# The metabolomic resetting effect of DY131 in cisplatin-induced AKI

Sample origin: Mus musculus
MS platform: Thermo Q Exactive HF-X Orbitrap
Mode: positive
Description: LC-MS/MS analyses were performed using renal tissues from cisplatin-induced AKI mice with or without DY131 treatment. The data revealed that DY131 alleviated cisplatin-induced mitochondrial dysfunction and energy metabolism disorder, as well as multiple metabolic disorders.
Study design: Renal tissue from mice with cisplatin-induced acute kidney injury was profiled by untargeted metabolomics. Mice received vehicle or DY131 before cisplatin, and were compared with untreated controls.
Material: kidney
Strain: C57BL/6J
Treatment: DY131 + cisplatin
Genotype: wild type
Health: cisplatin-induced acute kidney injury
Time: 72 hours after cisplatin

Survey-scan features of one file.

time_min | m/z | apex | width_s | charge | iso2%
11.67 | 169.1 | 2.0e5 | 14 | - | -
11.67 | 163.1 | 1.7e4 | 15 | - | -
11.67 | 295.1 | 8.4e3 | 16 | - | -
11.68 | 82.1 | 1.0e4 | 27 | - | -
11.68 | 203.0 | 4.6e3 | 8 | - | -
11.70 | 113.1 | 4.9e4 | 7 | - | -
11.70 | 148.0 | 1.2e4 | 22 | - | -
11.70 | 496.3 | 9.2e3 | 8 | - | -
11.73 | 85.1 | 2.7e4 | 6 | - | -
11.73 | 298.2 | 8.7e3 | 8 | - | -
11.75 | 256.3 | 8.7e4 | 23 | 1 | -
11.75 | 685.2 | 7.9e3 | 34 | - | -
11.76 | 104.1 | 2.9e5 | 8 | - | -
11.78 | 74.1 | 1.3e5 | 32 | - | -
11.79 | 182.1 | 3.0e4 | 7 | - | -
11.79 | 439.2 | 7.4e3 | 10 | - | -
11.81 | 113.1 | 4.6e4 | 5 | - | -
11.81 | 85.1 | 3.3e4 | 5 | - | -
11.82 | 288.3 | 2.0e5 | 16 | - | -
11.82 | 612.2 | 8.5e3 | 5 | - | -
11.82 | 76.1 | 6.0e3 | 11 | - | -
11.84 | 187.1 | 5.8e4 | 10 | - | -
11.84 | 205.1 | 1.1e4 | 43 | - | -
11.84 | 192.1 | 8.5e3 | 23 | - | -
11.84 | 292.2 | 8.4e3 | 10 | - | -
11.84 | 75.5 | 4.0e3 | 9 | - | -
11.86 | 74.1 | 1.5e5 | 7 | - | -
11.86 | 85.1 | 3.6e4 | 8 | - | -
11.86 | 236.1 | 2.4e4 | 17 | - | -
11.87 | 296.3 | 7.3e3 | 4 | - | -
11.92 | 216.1 | 7.3e3 | 7 | - | -
11.94 | 256.3 | 8.7e4 | 11 | - | -
11.94 | 260.2 | 6.9e3 | 10 | - | -
11.95 | 208.2 | 2.0e5 | 24 | - | -
11.97 | 187.1 | 5.2e4 | 8 | - | -
11.98 | 288.3 | 2.0e5 | 9 | - | -
